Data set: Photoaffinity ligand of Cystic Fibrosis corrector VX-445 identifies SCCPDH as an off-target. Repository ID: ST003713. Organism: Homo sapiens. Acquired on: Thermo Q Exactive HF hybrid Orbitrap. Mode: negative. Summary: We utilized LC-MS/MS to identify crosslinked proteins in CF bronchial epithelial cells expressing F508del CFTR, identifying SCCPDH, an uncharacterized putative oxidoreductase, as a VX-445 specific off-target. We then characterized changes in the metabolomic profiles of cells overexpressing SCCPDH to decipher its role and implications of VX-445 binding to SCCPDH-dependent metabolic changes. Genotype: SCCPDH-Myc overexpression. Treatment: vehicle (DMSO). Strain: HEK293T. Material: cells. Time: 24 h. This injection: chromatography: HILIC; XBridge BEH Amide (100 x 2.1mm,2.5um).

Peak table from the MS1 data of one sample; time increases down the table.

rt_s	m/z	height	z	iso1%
84	269.140	2.4e4	-	-
84	236.096	8.9e4	-	-
84	329.161	3.5e4	-	-
84	239.129	2.9e4	-	-
84	106.040	1.2e5	-	-
84	159.102	4.0e4	-	-
85	214.145	8.3e4	-	-
85	340.988	2.7e4	-	-
86	172.982	3.6e4	-	-
86	178.880	1.2e5	-	-
86	170.985	9.2e4	-	-
86	180.878	5.8e4	-	-
86	497.024	2.6e4	-	-
86	740.548	2.0e5	1	41
86	287.114	3.3e4	-	-
86	160.062	2.6e4	-	-
86	215.092	7.4e4	-	-
86	200.129	3.1e4	-	-
86	747.520	3.1e4	-	-
86	157.872	2.8e4	-	-
86	666.511	2.4e4	-	-
87	255.088	4.8e4	-	-
87	203.092	2.7e4	-	-
87	173.081	2.5e5	-	-
87	106.041	1.8e5	-	-
87	259.119	7.5e4	-	-
87	171.066	5.6e4	-	-
87	482.176	3.5e4	-	-
87	225.007	3.3e4	-	-
87	267.006	2.5e4	-	-
87	155.873	8.6e4	-	-
87	261.134	5.1e4	-	-
87	229.108	3.4e4	-	-
87	694.432	3.0e4	-	-
88	776.547	9.0e4	-	-
88	802.563	5.6e4	1	41
88	511.183	3.2e4	-	-
88	443.016	2.9e4	-	-
88	249.078	2.7e4	-	-
88	373.112	2.4e4	-	-
88	572.385	7.3e4	-	-
88	528.274	7.1e4	1	31
88	478.258	5.7e4	-	-
88	459.011	4.1e4	-	-
88	364.995	4.0e4	-	-
88	409.273	3.3e4	-	-
88	566.311	3.1e4	-	-
88	395.257	3.1e4	-	-
88	415.122	2.5e4	-	-
88	248.080	2.6e5	2	31
88	371.060	6.8e4	1	22
88	199.170	6.6e4	-	-
88	483.152	6.3e4	-	-
88	478.294	4.9e4	1	31
88	301.121	3.3e4	-	-
88	477.002	3.2e4	-	-
88	530.289	3.1e4	-	-
88	526.258	3.0e4	-	-
88	545.026	2.8e4	-	-
88	526.352	2.8e4	-	-
88	473.026	2.4e4	-	-
88	506.289	2.0e5	1	29
88	485.338	1.9e5	1	26
88	540.331	1.1e5	1	30
88	566.347	9.1e4	1	32
88	186.113	8.5e4	-	-
88	509.289	7.8e4	1	24
88	391.290	7.6e4	1	26
88	449.007	6.7e4	-	-
88	594.342	6.5e4	1	25
88	93.035	6.5e4	-	-
88	797.607	6.4e4	1	39
88	226.978	6.3e4	-	-
88	463.023	5.8e4	-	-
88	241.072	5.1e4	-	-
88	481.013	5.0e4	-	-
88	538.316	5.0e4	1	33
88	777.550	4.6e4	-	-
88	495.029	4.4e4	-	-
88	409.236	4.1e4	-	-
88	491.017	3.6e4	-	-
88	554.289	3.6e4	-	-
88	444.996	3.5e4	-	-
88	509.008	3.4e4	-	-
88	499.004	2.8e4	-	-
88	527.035	2.7e4	-	-
88	127.076	2.7e4	-	-
88	285.126	2.7e4	-	-
88	459.149	2.6e4	-	-
88	531.010	2.6e4	-	-
88	750.531	2.5e4	-	-
88	447.011	2.5e4	-	-
88	512.299	2.4e4	-	-
88	568.327	2.4e4	-	-
89	137.024	1.7e5	-	-
89	207.012	1.5e5	-	-
89	431.016	8.0e4	-	-
89	552.274	6.4e4	1	31
89	417.001	5.9e4	-	-
89	317.007	4.7e4	-	-
